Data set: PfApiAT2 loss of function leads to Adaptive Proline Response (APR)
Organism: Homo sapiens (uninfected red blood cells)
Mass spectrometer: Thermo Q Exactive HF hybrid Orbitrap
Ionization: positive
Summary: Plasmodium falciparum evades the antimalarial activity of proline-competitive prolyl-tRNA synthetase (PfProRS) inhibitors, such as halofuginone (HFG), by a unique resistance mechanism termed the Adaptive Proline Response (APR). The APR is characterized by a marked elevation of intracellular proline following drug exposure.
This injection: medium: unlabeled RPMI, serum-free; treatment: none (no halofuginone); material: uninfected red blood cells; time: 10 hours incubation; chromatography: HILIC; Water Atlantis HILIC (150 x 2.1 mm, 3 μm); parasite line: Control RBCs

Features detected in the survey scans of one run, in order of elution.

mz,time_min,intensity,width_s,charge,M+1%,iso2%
146.165,14.82,8.7e5,19,-,-,-
757.449,14.82,2.7e5,3,-,-,-
757.399,14.83,2.7e5,2,-,-,-
721.286,14.83,4.0e5,1,-,-,-
757.199,14.85,3.8e5,3,-,-,-
125.986,14.86,8.8e5,55,-,-,-
721.238,14.86,3.5e5,4,-,-,-
757.149,14.88,2.7e5,2,-,-,-
797.106,14.89,3.6e5,1,-,-,-
118.086,14.91,6.0e5,19,-,-,-
797.262,14.91,2.5e5,4,-,-,-
721.240,14.91,2.4e5,1,-,-,-
797.104,14.91,3.5e5,1,-,-,-
721.287,14.91,2.5e5,2,-,-,-
721.430,14.93,2.4e5,3,-,-,-
721.333,14.94,3.2e5,1,-,-,-
757.098,14.94,2.7e5,2,-,-,-
796.944,14.94,3.0e5,3,-,-,-
186.213,14.95,3.6e5,11,-,-,-
75.100,14.95,6.4e5,9,-,-,-
757.250,14.96,2.8e5,1,-,-,-
797.104,14.97,4.3e5,2,-,-,-
186.213,14.97,3.9e5,3,-,-,-
214.080,14.99,3.0e5,6,-,-,-
757.197,15.00,2.5e5,2,-,-,-
721.383,15.01,3.5e5,2,-,-,-
757.096,15.03,3.1e5,3,-,-,-
721.284,15.03,2.8e5,4,-,-,-
796.947,15.05,2.9e5,2,-,-,-
721.333,15.05,2.8e5,1,-,-,-
797.106,15.06,3.5e5,4,-,-,-
757.400,15.07,2.9e5,4,-,-,-
721.142,15.09,2.5e5,2,-,-,-
214.078,15.09,3.1e5,7,-,-,-
797.106,15.09,2.5e5,3,-,-,-
186.213,15.10,4.1e5,10,-,-,-
214.098,15.11,3.4e5,26,-,-,-
757.299,15.11,3.3e5,1,-,-,-
215.088,15.11,2.9e5,106,-,-,-
721.380,15.11,2.7e5,2,-,-,-
214.079,15.12,3.2e5,36,-,-,-
118.065,15.13,6.9e5,11,-,-,-
797.104,15.15,2.4e5,2,-,-,-
118.086,15.19,6.8e5,14,-,-,-
146.165,15.21,1.5e6,43,-,-,-
757.401,15.21,3.6e5,2,-,-,-
797.158,15.21,3.2e5,2,-,-,-
757.099,15.21,2.6e5,2,-,-,-
186.213,15.22,4.1e5,11,-,-,-
757.350,15.23,3.3e5,4,-,-,-
757.550,15.24,2.5e5,2,-,-,-
797.054,15.25,2.7e5,2,-,-,-
757.200,15.25,2.5e5,4,-,-,-
797.104,15.26,3.4e5,2,-,-,-
118.065,15.27,6.3e5,2,-,-,-
125.986,15.29,9.8e5,16,-,-,-
757.149,15.29,2.8e5,3,-,-,-
797.052,15.29,3.4e5,2,-,-,-
118.086,15.30,7.1e5,6,-,-,-
757.100,15.31,3.1e5,1,-,-,-
125.986,15.33,1.0e6,7,-,-,-
186.213,15.33,4.2e5,14,-,-,-
757.299,15.33,3.1e5,2,-,-,-
796.999,15.34,3.7e5,1,-,-,-
118.065,15.35,6.3e5,12,-,-,-
796.895,15.36,3.1e5,2,-,-,-
797.106,15.36,2.9e5,4,-,-,-
797.158,15.37,2.7e5,3,-,-,-
757.299,15.39,3.0e5,2,-,-,-
757.200,15.40,2.8e5,3,-,-,-
118.086,15.40,7.7e5,9,-,-,-
757.350,15.42,2.6e5,1,-,-,-
214.100,15.44,3.2e5,7,-,-,-
721.191,15.46,2.6e5,3,-,-,-
125.986,15.47,7.9e5,2,-,-,-
102.128,15.48,1.3e6,52,-,-,-
186.213,15.50,4.1e5,8,-,-,-
125.986,15.52,8.0e5,3,-,-,-
797.104,15.53,3.6e5,3,-,-,-
757.252,15.56,3.1e5,2,-,-,-
214.099,15.56,3.3e5,21,-,-,-
797.157,15.58,2.9e5,2,-,-,-
797.211,15.59,2.6e5,2,1,45,-
124.087,15.60,2.7e5,67,-,-,-
125.986,15.61,8.8e5,3,-,-,-
757.249,15.61,3.4e5,3,-,-,-
186.213,15.63,4.8e5,7,-,-,-
797.209,15.63,2.8e5,3,-,-,-
797.104,15.65,2.7e5,6,-,-,-
757.498,15.65,2.5e5,1,-,-,-
187.218,15.67,2.5e5,14,-,-,-
757.450,15.68,2.5e5,1,-,-,-
118.086,15.69,7.7e5,13,-,-,-
186.214,15.69,4.8e5,9,-,-,-
797.157,15.69,2.5e5,3,-,-,-
757.302,15.70,2.7e5,1,-,-,-
182.985,15.72,1.5e6,88,-,-,-
118.086,15.72,8.2e5,1,-,-,-
796.999,15.72,2.5e5,1,-,-,-
797.052,15.73,3.2e5,2,-,-,-
118.086,15.74,8.2e5,2,-,-,-
186.213,15.74,4.6e5,7,-,-,-
757.350,15.75,2.5e5,2,-,-,-
146.165,15.75,1.8e6,11,-,-,-
796.946,15.75,2.7e5,3,-,-,-
797.158,15.75,2.5e5,3,-,-,-
757.400,15.78,2.6e5,2,1,57,-
102.128,15.79,1.3e6,19,-,-,-
75.100,15.79,8.5e5,24,-,-,-
186.213,15.79,4.9e5,14,-,-,-
118.086,15.79,8.2e5,3,-,-,-
757.349,15.80,3.1e5,1,-,-,-
757.099,15.80,2.9e5,3,-,-,-
757.500,15.80,2.6e5,2,-,-,-
721.285,15.80,2.5e5,2,-,-,-
757.201,15.82,2.6e5,1,-,-,-
757.350,15.83,2.8e5,3,-,-,-
74.098,15.84,2.7e5,5,-,-,-
125.986,15.85,8.6e5,2,1,5,-
214.100,15.87,3.6e5,13,-,-,-
721.287,15.87,2.8e5,2,-,-,-
125.986,15.88,8.7e5,2,-,-,-
757.199,15.88,2.9e5,1,-,-,-
721.141,15.88,2.7e5,1,-,-,-
118.086,15.89,8.1e5,4,-,-,-
757.400,15.89,2.6e5,2,-,-,-
118.086,15.91,8.2e5,3,-,-,-
797.053,15.91,3.4e5,2,-,-,-
757.150,15.91,2.5e5,4,1,28,-
125.986,15.92,9.5e5,2,-,-,-
214.100,15.95,3.2e5,1,-,-,-
187.218,15.95,2.4e5,8,-,-,-
196.169,15.97,1.3e6,115,-,-,-
721.333,15.98,2.5e5,1,-,-,-
